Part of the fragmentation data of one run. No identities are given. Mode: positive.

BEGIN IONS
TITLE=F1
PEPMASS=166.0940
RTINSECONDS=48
120.0866 100
103.0602 79
105.0506 13
91.0605 8
121.0897 7
93.0762 7
104.0635 6
95.0553 5
79.0610 5
77.0455 5
END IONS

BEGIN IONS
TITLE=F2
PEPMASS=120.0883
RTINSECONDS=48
103.0602 100
105.0511 73
91.0604 54
77.0452 42
95.0550 36
120.0860 21
102.0522 17
118.0702 14
104.0612 12
93.0743 7
END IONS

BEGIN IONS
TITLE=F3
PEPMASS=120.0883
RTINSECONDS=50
103.0602 100
105.0501 58
95.0552 40
91.0598 37
77.0456 32
120.0869 19
104.0630 9
102.0524 8
118.0719 7
106.0543 5
END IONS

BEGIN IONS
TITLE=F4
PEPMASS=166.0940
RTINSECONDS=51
120.0864 100
103.0602 77
105.0505 13
91.0605 8
121.0897 7
93.0760 7
104.0633 5
79.0609 5
95.0553 5
77.0454 5
END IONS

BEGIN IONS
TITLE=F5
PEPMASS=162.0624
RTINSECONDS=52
116.0550 100
162.0608 57
134.0657 56
120.0867 52
103.0598 46
144.0542 43
107.0553 33
89.0447 31
133.0583 24
105.0501 24
END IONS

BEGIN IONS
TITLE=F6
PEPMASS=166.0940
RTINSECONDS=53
120.0865 100
103.0602 78
105.0507 11
91.0606 8
93.0761 7
121.0896 7
104.0637 5
79.0607 5
77.0456 5
95.0554 5
END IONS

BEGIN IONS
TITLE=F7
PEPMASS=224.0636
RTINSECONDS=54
162.0603 100
134.0652 24
144.0504 20
116.0558 13
164.0394 8
163.0636 5
106.0708 3
107.0545 3
END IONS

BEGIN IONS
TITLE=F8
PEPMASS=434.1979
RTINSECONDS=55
434.1919 100
169.1026 53
201.0740 41
323.1618 20
392.1806 19
127.0919 17
159.0630 12
272.1484 12
235.0628 10
289.1730 9
END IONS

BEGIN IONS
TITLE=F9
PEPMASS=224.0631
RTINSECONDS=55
162.0600 100
134.0656 21
144.0508 18
116.0554 13
164.0394 9
163.0627 6
107.0539 3
106.0711 3
END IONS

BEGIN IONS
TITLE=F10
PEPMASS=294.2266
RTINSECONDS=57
206.1223 100
107.0550 43
120.0863 17
277.1949 13
207.1259 8
149.0673 8
136.0816 8
110.0767 8
270.0228 7
72.0869 7
END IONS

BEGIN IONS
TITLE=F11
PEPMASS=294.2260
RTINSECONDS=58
206.1223 100
107.0553 44
120.0857 13
72.0883 12
207.1243 12
136.0809 11
149.0640 9
277.1953 8
112.1175 5
100.0829 5
END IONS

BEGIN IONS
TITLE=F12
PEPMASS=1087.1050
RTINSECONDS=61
922.0105 100
923.0133 20
166.0913 11
120.0858 4
924.0152 3
END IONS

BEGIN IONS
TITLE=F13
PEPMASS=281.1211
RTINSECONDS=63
120.0867 100
235.1870 25
84.0878 12
107.0544 10
188.0773 10
147.1187 8
116.0769 8
129.1088 8
132.0864 8
136.0822 8
END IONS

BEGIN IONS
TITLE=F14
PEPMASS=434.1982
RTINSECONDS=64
434.1921 100
169.1021 44
201.0740 34
127.0925 21
392.1828 20
323.1599 18
416.1832 11
289.1715 9
240.1751 9
374.1710 9
END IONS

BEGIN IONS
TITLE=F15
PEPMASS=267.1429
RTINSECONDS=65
120.0865 100
123.0506 15
103.0611 14
121.0891 10
154.0297 8
129.1066 7
130.0914 7
156.0827 7
150.0570 6
136.0622 6
END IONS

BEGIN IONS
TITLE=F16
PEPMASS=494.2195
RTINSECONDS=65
494.2140 100
199.1133 27
231.0846 19
213.1279 11
422.1842 10
353.1691 7
377.1728 7
296.1182 6
428.2523 6
127.0942 5
END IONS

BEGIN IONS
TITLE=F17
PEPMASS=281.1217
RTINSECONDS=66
120.0861 100
235.1860 28
146.0644 17
151.1276 14
84.0872 10
130.0924 10
110.0770 10
134.1007 9
235.1516 9
188.0743 8
END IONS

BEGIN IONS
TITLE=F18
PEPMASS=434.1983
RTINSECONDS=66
434.1922 100
169.1021 43
201.0739 37
392.1796 20
127.0917 16
323.1603 15
416.1828 11
306.1364 11
257.2005 9
272.1479 9
END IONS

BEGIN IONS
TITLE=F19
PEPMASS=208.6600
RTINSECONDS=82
146.0656 100
128.0555 32
147.0685 15
148.0440 15
118.0705 10
84.0865 5
91.0599 5
103.0583 5
150.0602 4
END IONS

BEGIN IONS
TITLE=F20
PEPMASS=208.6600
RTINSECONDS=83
146.0660 100
128.0551 48
118.0695 14
148.0458 11
147.0702 10
162.0591 5
91.0615 5
117.0662 4
END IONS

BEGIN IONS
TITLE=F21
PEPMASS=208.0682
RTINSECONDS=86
146.0652 100
128.0548 58
162.0610 25
118.0711 16
148.0434 15
144.0492 14
116.0565 9
91.0623 7
174.9907 6
147.0691 5
END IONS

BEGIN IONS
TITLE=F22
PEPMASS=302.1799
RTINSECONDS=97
186.0950 100
221.0628 47
108.0745 25
185.0874 24
223.0620 10
206.0349 9
187.1012 8
188.0793 8
169.0692 7
146.0657 7
END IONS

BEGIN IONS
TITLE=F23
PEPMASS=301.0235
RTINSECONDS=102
186.0952 100
221.0628 61
185.0874 37
108.0750 25
107.0657 20
223.0606 18
204.0381 13
187.0989 12
169.0685 11
219.0491 10
END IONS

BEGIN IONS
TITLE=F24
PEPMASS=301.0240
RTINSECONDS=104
186.0947 100
221.0641 66
185.0867 47
108.0749 27
223.0603 21
169.0680 12
204.0342 11
107.0657 9
187.0959 9
222.0666 7
END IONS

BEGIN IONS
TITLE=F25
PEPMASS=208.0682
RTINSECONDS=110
162.0598 100
144.0502 48
148.0447 13
163.0638 10
134.0667 7
84.0869 5
116.0553 4
174.9915 4
206.0500 3
145.0409 3
END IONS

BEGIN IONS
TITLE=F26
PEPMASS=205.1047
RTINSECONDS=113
118.0708 100
146.0652 96
144.0860 51
143.0782 44
132.0870 38
142.0712 23
130.0708 20
117.0634 18
115.0601 18
188.0753 16
END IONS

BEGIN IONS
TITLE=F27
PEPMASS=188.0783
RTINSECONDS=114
118.0713 100
143.0785 93
146.0656 39
115.0590 34
144.0845 29
142.0701 21
91.0599 18
117.0653 15
116.0647 9
84.0893 9
END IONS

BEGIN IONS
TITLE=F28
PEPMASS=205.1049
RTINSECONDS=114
146.0656 100
118.0711 92
144.0860 45
143.0789 40
132.0867 31
142.0713 20
170.0646 17
188.0757 16
130.0706 15
115.0608 14
END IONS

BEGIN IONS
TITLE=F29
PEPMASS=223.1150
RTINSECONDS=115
120.0867 100
103.0596 16
179.0049 15
131.9793 9
160.9947 7
113.9680 6
110.0771 6
84.0872 5
END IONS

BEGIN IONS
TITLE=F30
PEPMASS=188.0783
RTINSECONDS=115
118.0714 100
143.0785 70
115.0601 37
146.0657 32
144.0855 28
142.0707 21
91.0605 17
117.0625 16
170.0658 11
116.0647 6
END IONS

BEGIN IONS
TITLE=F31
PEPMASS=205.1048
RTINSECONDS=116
146.0654 100
118.0709 100
143.0784 50
144.0862 45
132.0863 35
142.0701 27
170.0656 20
159.0972 19
115.0599 18
130.0712 18
END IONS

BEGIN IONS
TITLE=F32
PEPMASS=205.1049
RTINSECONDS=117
118.0709 100
146.0655 93
143.0786 47
144.0860 44
132.0862 30
142.0708 25
130.0703 21
115.0602 20
170.0648 17
159.0975 16
END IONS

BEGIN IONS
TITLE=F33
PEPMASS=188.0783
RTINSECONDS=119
118.0710 100
143.0782 87
115.0601 36
146.0653 33
144.0853 28
142.0710 27
91.0609 22
117.0629 15
170.0658 13
155.0650 9
END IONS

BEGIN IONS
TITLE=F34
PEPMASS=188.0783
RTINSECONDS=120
118.0708 100
143.0781 74
115.0599 37
146.0654 30
142.0708 27
144.0857 24
91.0606 17
117.0635 16
155.0658 7
170.0651 7
END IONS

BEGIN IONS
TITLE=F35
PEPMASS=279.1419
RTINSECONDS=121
136.0812 100
119.0530 21
116.0760 20
91.0608 19
137.0860 12
120.0861 12
70.0729 10
100.0813 9
118.0913 9
110.0769 8
END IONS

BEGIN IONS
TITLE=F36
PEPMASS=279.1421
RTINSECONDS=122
136.0811 100
116.0766 35
91.0602 25
100.0814 14
118.0913 14
119.0529 13
137.0843 6
70.0658 6
110.0743 5
END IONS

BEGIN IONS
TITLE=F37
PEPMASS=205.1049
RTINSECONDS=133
118.0709 100
146.0656 93
143.0783 51
144.0862 44
132.0865 31
142.0709 25
115.0602 21
130.0705 19
170.0655 18
159.0970 17
END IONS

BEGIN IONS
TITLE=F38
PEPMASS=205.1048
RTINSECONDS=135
118.0708 100
146.0656 90
143.0782 50
144.0859 45
132.0864 30
142.0708 23
115.0600 21
130.0706 20
159.0977 17
170.0656 16
END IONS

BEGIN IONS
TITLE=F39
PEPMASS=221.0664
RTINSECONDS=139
186.0942 100
108.0733 79
185.0862 55
107.0655 25
221.0652 17
170.0759 11
146.0709 8
81.0645 7
84.0876 7
187.0965 6
END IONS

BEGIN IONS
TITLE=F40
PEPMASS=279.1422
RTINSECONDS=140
136.0811 100
116.0763 27
91.0603 21
119.0544 17
120.0889 13
137.0859 7
70.0720 5
107.0565 4
123.0849 4
84.0875 4
END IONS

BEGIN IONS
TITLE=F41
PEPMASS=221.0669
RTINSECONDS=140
108.0747 100
186.0948 94
185.0869 76
107.0660 28
221.0633 27
159.0838 13
187.0992 8
170.0755 8
146.0676 7
84.0891 5
END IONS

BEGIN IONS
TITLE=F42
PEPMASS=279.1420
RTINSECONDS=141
136.0814 100
116.0764 30
119.0551 17
91.0608 17
137.0846 8
120.0855 8
70.0720 7
110.0766 5
END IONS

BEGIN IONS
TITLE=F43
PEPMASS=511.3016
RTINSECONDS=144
493.2847 100
265.0902 48
494.2894 31
155.1234 22
511.2943 20
229.2088 18
251.0735 17
214.1968 15
238.1605 14
266.0948 13
END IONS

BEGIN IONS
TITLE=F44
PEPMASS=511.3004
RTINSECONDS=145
493.2827 100
265.0902 45
494.2848 39
155.1237 31
511.2929 30
251.0740 24
214.1937 14
476.2593 14
229.2075 13
169.1385 12
END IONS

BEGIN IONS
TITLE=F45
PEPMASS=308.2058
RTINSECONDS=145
137.1129 100
264.2109 55
266.1896 54
221.1679 41
262.1962 26
84.0852 18
110.0757 16
265.2090 14
147.1201 13
136.0645 12
END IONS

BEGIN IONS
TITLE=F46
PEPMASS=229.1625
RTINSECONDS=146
116.0767 100
86.1032 49
70.0724 39
175.1260 9
130.1010 6
110.0744 6
72.0890 5
84.0862 4
69.0784 3
71.0775 3
END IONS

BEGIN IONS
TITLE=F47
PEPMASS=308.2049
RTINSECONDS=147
137.1129 100
264.2112 57
221.1694 33
266.1916 21
120.0879 18
110.0771 13
129.1074 13
262.1974 11
84.0875 11
222.2024 9
END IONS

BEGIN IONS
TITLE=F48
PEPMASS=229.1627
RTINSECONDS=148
116.0763 100
86.1029 65
70.0727 31
175.1240 6
72.0876 5
117.0781 4
69.0751 3
110.0774 3
END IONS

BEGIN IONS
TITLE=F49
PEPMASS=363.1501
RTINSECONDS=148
304.0970 100
278.1174 37
260.1078 35
86.0419 12
305.1032 11
232.1147 6
113.0771 5
150.0594 4
148.0460 4
219.0830 4
END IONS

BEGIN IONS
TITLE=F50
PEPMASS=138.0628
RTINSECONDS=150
138.0603 100
78.0402 37
96.0502 35
79.0483 34
124.0451 13
108.0496 7
80.0524 4
97.0529 4
136.0484 3
111.0365 3
END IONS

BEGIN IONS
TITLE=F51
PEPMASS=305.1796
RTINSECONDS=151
100.0820 100
137.1134 61
137.0641 48
264.2112 37
146.0868 34
221.1678 29
110.0781 20
266.1906 19
132.1082 16
84.0854 13
END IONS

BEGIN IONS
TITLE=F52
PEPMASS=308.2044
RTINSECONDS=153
308.2016 100
137.1129 62
264.2107 41
266.1895 25
221.1699 24
262.1960 13
110.0771 9
222.1998 6
86.1031 6
84.0872 6
END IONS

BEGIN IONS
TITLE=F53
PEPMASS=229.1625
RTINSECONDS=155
116.0768 100
86.1028 63
70.0725 24
72.0874 14
130.0919 5
84.0876 5
117.0808 3
END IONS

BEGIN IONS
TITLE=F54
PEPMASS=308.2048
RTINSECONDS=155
308.2013 100
137.1128 67
264.2103 48
266.1907 25
221.1699 23
110.0774 12
262.1971 9
265.2147 8
100.0822 8
220.1850 7
END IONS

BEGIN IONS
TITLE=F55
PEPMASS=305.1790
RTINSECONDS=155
100.0821 100
137.1130 61
264.2116 40
146.0862 39
221.1698 30
137.0651 29
145.1028 29
266.1902 26
132.1079 22
110.0773 21
END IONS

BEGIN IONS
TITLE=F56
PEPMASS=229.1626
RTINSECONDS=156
116.0766 100
86.1029 50
70.0725 31
72.0878 25
84.0873 6
130.0948 4
149.0651 4
117.0786 3
END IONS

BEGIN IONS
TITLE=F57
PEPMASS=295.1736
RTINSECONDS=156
86.1028 100
136.0804 38
137.0649 35
130.0918 31
147.1184 27
110.0774 25
84.0862 21
236.1333 20
182.0875 15
129.1073 15
END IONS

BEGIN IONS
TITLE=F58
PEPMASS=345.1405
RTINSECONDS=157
302.1278 100
284.1193 75
136.0809 73
327.1248 70
132.0503 53
259.1241 49
285.1028 43
239.1434 30
116.0757 24
194.0714 23
END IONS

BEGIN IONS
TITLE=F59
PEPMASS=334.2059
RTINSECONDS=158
130.0919 100
102.0608 38
175.1140 38
173.0978 34
132.1072 32
86.1025 30
74.0669 24
155.0857 19
112.0819 18
84.0506 18
END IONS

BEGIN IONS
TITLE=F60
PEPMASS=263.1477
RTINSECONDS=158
137.0652 100
170.0657 16
120.0856 11
70.0715 10
84.0873 8
72.0882 7
122.0422 7
142.0723 6
188.0761 6
250.1487 6
END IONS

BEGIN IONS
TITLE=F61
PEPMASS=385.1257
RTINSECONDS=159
190.0659 100
112.0565 98
147.0601 57
144.0722 20
162.0611 19
191.0692 16
360.0439 16
136.0813 13
116.0755 12
148.0644 11
END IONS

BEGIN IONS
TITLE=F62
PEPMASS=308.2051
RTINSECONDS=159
308.2007 100
137.1127 78
264.2113 48
221.1697 31
266.1903 27
262.1953 11
220.1855 8
265.2146 8
138.1160 6
222.2013 5
END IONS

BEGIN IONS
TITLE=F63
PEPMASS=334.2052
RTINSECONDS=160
130.0921 100
175.1134 36
86.1026 29
132.1071 27
74.0662 22
102.0604 21
136.0815 20
157.1042 19
112.0814 16
233.1533 14
END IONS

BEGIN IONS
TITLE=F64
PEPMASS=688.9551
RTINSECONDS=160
306.1585 100
187.1493 49
138.0613 33
215.1436 21
126.0610 19
262.1691 17
129.0602 15
290.1752 14
186.0815 13
165.0810 13
END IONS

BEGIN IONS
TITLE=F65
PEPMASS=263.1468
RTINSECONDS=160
137.0649 100
170.0654 50
70.0716 37
120.0863 28
110.0768 19
130.0916 15
188.0769 14
179.0757 14
145.0331 13
142.0726 13
END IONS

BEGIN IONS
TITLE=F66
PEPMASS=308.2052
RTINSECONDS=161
137.1128 100
264.2117 63
221.1689 45
266.1905 35
262.1957 16
220.1868 11
138.1159 9
265.2130 8
222.2005 8
205.1755 6
END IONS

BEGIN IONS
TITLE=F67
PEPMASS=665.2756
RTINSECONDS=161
306.1587 100
138.0601 46
186.0808 24
233.1543 23
262.1700 23
292.1435 20
307.1615 15
165.0816 15
129.0603 14
126.0607 12
END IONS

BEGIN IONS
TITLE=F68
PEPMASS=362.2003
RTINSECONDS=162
203.1072 100
140.0762 54
84.0504 27
86.1027 26
132.1072 25
168.0711 23
243.1381 22
102.0608 20
197.1356 20
158.0869 17
END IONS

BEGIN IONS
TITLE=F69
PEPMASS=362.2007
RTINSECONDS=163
203.1082 100
140.0765 73
86.1027 52
185.0964 46
102.0607 38
84.0867 38
197.1332 34
243.1379 31
110.0769 29
84.0512 27
END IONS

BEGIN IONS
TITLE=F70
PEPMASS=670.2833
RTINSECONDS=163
306.1589 100
138.0607 35
233.1546 31
126.0608 22
186.0808 21
165.0804 18
262.1680 14
307.1624 13
129.0598 13
168.0711 11
END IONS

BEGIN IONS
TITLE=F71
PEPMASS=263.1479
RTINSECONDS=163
170.0650 100
137.0646 24
188.0742 23
142.0690 20
110.0768 19
86.1033 19
136.0800 15
107.0555 14
120.0868 13
197.0435 12
END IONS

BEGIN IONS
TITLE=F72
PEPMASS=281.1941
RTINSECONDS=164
137.0649 100
86.1031 24
136.0820 16
281.1902 9
84.0872 8
138.0687 7
129.1074 6
130.0911 6
225.0817 6
147.1189 6
END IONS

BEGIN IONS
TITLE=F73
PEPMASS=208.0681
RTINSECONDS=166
162.0603 100
144.0500 25
134.0655 17
116.0552 13
163.0635 7
148.0445 4
END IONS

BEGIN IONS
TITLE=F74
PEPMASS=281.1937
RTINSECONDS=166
137.0653 100
86.1028 23
138.0692 9
264.1621 6
225.0804 6
179.0747 4
181.0549 4
162.0613 3
END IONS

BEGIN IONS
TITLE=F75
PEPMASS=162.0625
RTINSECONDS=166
116.0554 100
144.0500 62
162.0602 55
134.0659 40
89.0452 37
117.0607 12
107.0555 12
106.0705 9
145.0530 8
133.0572 8
END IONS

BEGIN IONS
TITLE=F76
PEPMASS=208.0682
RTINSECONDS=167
162.0603 100
144.0500 27
134.0655 18
116.0552 15
148.0448 8
163.0635 7
END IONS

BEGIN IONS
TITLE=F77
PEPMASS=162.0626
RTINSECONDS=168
116.0552 100
144.0505 68
162.0605 52
89.0447 43
134.0655 41
117.0606 13
107.0552 12
133.0574 9
145.0542 7
106.0715 7
END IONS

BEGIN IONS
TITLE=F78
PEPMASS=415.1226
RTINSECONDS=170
162.0602 100
208.0651 52
190.0547 17
163.0635 11
209.0683 6
END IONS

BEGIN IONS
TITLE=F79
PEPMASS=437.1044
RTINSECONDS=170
230.0468 100
162.0601 28
282.0325 15
231.0500 12
208.0649 7
264.0221 6
163.0632 4
190.0542 3
END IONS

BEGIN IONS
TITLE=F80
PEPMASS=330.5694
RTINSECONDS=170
162.0601 100
282.0327 42
264.0219 16
238.0435 16
256.0532 14
163.0634 10
220.0333 10
210.0492 8
300.0439 7
208.0648 7
END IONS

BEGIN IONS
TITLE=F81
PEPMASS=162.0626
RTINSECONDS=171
116.0552 100
144.0502 61
162.0605 44
89.0449 43
134.0654 35
107.0551 14
117.0602 9
106.0711 7
133.0574 7
105.0509 6
END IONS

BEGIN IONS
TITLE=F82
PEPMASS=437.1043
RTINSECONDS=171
230.0469 100
162.0601 25
282.0327 14
231.0500 11
264.0221 6
208.0647 5
190.0551 4
END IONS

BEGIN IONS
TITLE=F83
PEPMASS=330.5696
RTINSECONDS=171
162.0603 100
282.0330 38
264.0219 15
238.0432 13
256.0532 12
220.0329 10
163.0639 9
210.0482 8
254.0378 8
300.0421 7
END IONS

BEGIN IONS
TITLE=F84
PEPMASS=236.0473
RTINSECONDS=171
162.0598 100
144.0506 20
210.0495 13
116.0548 13
134.0649 12
107.0563 11
217.9953 9
228.0582 9
110.0766 8
146.0634 7
END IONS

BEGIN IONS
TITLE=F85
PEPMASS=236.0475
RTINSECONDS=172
162.0604 100
144.0507 27
134.0658 20
84.0871 19
210.0473 19
110.0761 18
107.0548 16
163.0625 15
116.0551 13
208.0128 12
END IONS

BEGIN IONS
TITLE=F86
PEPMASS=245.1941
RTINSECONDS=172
162.0600 100
86.1030 65
155.1232 24
238.0440 23
210.0482 17
228.0589 17
209.1033 13
202.0233 12
134.0671 10
236.0297 9
END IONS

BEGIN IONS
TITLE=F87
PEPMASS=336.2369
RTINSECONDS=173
100.0823 100
146.0657 37
107.0556 33
171.1548 27
220.1366 26
162.0603 25
136.0815 22
206.1233 21
319.2048 18
188.1813 16
END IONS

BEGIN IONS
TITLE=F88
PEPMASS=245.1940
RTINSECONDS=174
86.1025 100
162.0604 31
84.0876 14
69.0765 10
155.1228 9
102.0977 9
194.0792 8
238.0437 7
85.0351 7
120.0849 6
END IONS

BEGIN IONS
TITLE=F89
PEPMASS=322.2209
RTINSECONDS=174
322.2161 100
151.1280 43
278.2265 42
235.1848 21
280.2067 17
276.2099 9
234.2013 8
279.2289 7
86.1034 5
280.1709 5
END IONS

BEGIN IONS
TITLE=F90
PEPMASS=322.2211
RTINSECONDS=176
322.2165 100
151.1284 54
278.2269 52
235.1852 26
280.2067 25
276.2115 13
278.1364 12
234.2020 8
279.2303 8
152.1320 6
END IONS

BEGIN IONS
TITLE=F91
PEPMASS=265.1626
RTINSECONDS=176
177.0598 100
145.0339 94
120.0865 83
149.0653 24
116.0762 23
117.0396 22
178.0629 10
103.0600 10
121.0897 10
221.0597 9
END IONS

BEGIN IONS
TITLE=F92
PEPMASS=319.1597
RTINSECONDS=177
277.1338 100
302.1289 34
259.1228 29
231.0809 27
284.1194 14
278.1365 12
233.1447 10
150.0603 7
132.0499 6
151.0678 5
END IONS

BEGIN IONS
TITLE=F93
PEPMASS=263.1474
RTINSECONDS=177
120.0865 100
116.0763 24
103.0602 13
177.0618 9
145.0337 8
72.0883 8
121.0894 7
221.0598 7
70.0721 5
END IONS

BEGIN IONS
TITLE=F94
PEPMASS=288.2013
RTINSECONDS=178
86.1029 100
143.1234 74
116.0771 60
129.1078 56
110.0773 35
120.0866 33
84.0872 28
112.0819 28
217.1107 27
72.0881 20
END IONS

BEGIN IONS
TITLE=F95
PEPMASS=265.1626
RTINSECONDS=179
120.0864 100
116.0764 18
103.0602 11
72.0877 9
121.0894 7
70.0721 6
177.0597 5
166.0920 4
145.0343 3
END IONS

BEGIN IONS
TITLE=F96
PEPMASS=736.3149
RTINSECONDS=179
306.1591 100
138.0608 37
186.0804 25
262.1694 20
165.0814 19
307.1627 17
168.0707 17
432.2475 16
129.0595 16
240.1395 16
END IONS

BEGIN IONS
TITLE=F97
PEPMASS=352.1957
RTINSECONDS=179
86.1027 100
136.0812 86
182.0870 47
146.0641 45
143.1226 38
129.1073 38
165.0606 35
130.0924 34
120.0870 28
110.0770 25
END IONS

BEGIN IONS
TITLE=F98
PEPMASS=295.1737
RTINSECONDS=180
136.0698 100
129.1075 93
84.0878 61
162.0465 44
86.1021 41
229.1596 41
150.0829 35
110.0776 34
70.0717 28
107.0553 24
END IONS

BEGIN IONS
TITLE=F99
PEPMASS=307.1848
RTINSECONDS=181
70.0723 100
112.0925 79
137.0652 40
110.0769 15
84.0869 11
146.0328 10
146.0652 10
162.0602 10
158.0666 9
86.1019 9
END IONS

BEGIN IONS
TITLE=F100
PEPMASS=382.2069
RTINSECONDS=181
110.0765 100
223.1595 79
86.1030 51
178.1388 50
159.0980 44
136.0821 26
188.0756 23
120.0854 22
251.1554 21
182.0854 17
END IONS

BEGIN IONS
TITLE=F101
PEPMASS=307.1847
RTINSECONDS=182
70.0722 100
112.0925 90
137.0654 46
84.0879 11
86.1036 11
110.0771 11
170.1031 11
130.0927 10
136.0842 9
120.0869 8
END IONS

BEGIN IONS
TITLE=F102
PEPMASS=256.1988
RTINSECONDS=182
256.1950 100
238.1853 66
220.1744 40
239.1883 8
225.0597 6
221.1767 5
110.1022 3
96.0867 3
108.0871 3
122.1023 3
END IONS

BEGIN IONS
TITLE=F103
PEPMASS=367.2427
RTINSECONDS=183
350.2101 100
179.1229 79
367.2381 40
262.1955 28
330.1236 27
348.1315 25
84.0870 20
130.0913 16
351.2148 16
304.2050 13
END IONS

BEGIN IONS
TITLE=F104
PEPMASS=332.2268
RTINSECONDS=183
132.0499 100
173.1339 62
330.1234 42
244.1130 38
105.0634 31
128.1122 13
133.0546 13
101.0771 12
216.1185 11
72.0879 8
END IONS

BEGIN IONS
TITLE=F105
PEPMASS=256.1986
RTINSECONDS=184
256.1960 100
238.1852 79
220.1748 44
225.0593 10
239.1872 7
122.1028 5
108.0867 5
221.1783 4
84.0875 4
110.0765 4
END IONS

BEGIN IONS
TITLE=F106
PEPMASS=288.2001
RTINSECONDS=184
129.1074 100
72.0877 49
86.1037 28
170.1012 18
132.1070 15
143.1236 13
110.0777 10
180.0851 10
84.0883 8
120.0852 8
END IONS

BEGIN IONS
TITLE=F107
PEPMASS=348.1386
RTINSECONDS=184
330.1229 100
348.1336 100
132.0500 61
244.1140 38
86.1023 25
187.1145 21
136.0813 18
120.0880 16
170.0856 14
72.0877 14
END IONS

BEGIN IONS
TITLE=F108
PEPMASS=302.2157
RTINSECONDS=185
143.1239 100
86.1032 41
72.0872 41
110.0764 25
130.0699 25
157.1394 23
132.1084 18
120.0863 16
70.0728 16
84.0873 14
END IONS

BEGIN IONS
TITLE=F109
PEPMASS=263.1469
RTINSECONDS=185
120.0863 100
116.0765 26
103.0605 12
121.0899 8
84.0877 5
70.0715 5
130.0696 3
END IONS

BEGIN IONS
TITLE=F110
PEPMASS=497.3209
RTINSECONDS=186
497.3135 100
377.2576 67
362.2471 19
147.0487 17
129.1446 16
378.2617 16
351.2792 15
112.1175 14
360.2314 13
204.1072 12
END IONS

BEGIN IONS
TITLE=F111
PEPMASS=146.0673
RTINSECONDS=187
128.0552 100
146.0654 36
129.0511 24
91.0604 17
105.0506 10
118.0712 5
101.0450 5
117.0631 5
130.0503 4
95.0543 3
END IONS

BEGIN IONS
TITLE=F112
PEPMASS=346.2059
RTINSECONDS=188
201.1286 100
187.1122 61
155.1240 51
86.1030 50
132.1076 43
72.0876 41
247.1341 38
267.2102 37
204.1801 34
84.0866 30
END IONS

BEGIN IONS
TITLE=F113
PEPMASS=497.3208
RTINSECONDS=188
497.3145 100
377.2577 66
112.1171 30
86.1031 28
120.0866 27
136.0808 25
110.0771 24
192.0693 23
378.2602 21
155.1234 20
END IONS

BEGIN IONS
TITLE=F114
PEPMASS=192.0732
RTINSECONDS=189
146.0655 100
128.0551 54
132.0502 11
147.0690 7
118.0707 7
129.0550 5
91.0606 4
END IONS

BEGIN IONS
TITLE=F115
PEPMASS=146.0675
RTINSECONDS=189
128.0552 100
146.0649 36
129.0521 26
91.0609 17
117.0634 9
105.0508 7
118.0710 5
101.0442 5
130.0482 5
77.0462 3
END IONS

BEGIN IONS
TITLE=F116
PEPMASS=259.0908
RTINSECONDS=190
120.0861 100
188.0870 55
259.0868 52
232.0759 47
214.0659 40
146.0646 29
116.0770 26
238.0428 18
103.0590 13
110.0770 12
END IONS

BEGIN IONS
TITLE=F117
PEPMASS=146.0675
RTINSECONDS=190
128.0549 100
146.0652 36
129.0518 31
91.0604 17
117.0629 10
105.0509 7
130.0481 5
118.0706 5
95.0554 3
END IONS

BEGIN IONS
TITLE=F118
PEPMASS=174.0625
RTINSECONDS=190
128.0550 100
146.0651 68
132.0499 34
129.0534 12
91.0602 11
104.0554 10
118.0711 8
147.0677 7
117.0622 5
105.0513 5
END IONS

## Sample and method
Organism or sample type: Mus musculus
MS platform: impact
Preparation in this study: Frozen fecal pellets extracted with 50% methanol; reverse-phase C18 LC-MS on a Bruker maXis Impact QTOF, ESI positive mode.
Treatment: Trypanosoma cruzi infection (CL+Luc)
Material: feces
Infection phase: post
Time: day 28 post-infection
Extract: 50% methanol
Health: Chagas disease (infected)
Latitude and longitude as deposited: 32.84 N, 117.26 W
Method: LC-MS C18 positive ESI, maXis Impact
MassIVE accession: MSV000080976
